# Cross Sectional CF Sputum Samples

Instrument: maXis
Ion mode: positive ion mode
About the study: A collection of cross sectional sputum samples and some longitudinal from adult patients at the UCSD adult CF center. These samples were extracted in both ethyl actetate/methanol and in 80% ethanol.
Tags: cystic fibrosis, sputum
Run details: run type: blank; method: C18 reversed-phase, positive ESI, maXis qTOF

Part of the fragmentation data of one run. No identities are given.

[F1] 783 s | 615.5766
615.5738 100
216.9132 30
613.5570 20
226.9420 20
87.9592 16
224.8665 15
213.9657 15
208.8877 14
176.0777 13
239.2221 13
478.5672 13
352.9187 13
141.1425 13
218.9025 13

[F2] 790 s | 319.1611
213.1031 100
319.1593 97
237.1019 48
212.0912 31
107.0432 28
278.1310 27
184.8831 25
211.0894 24
279.1581 19
199.0901 16
303.1143 15
174.0893 15
230.1051 15
214.0998 14

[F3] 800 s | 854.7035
184.0610 100
577.5146 25
185.0650 24
158.9496 18
783.5612 15
313.2796 13
534.7325 13
186.0686 13
280.8873 13
301.0095 12
738.6933 12
851.7176 12
162.1277 11
86.0766 11

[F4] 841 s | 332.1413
149.0453 100
105.0177 53
150.0526 13
106.0200 12
158.0054 12
98.9569 11
128.0632 11
174.0339 11
206.0605 11
199.9845 11
199.9424 10
105.9023 10
210.1039 9
148.8990 8
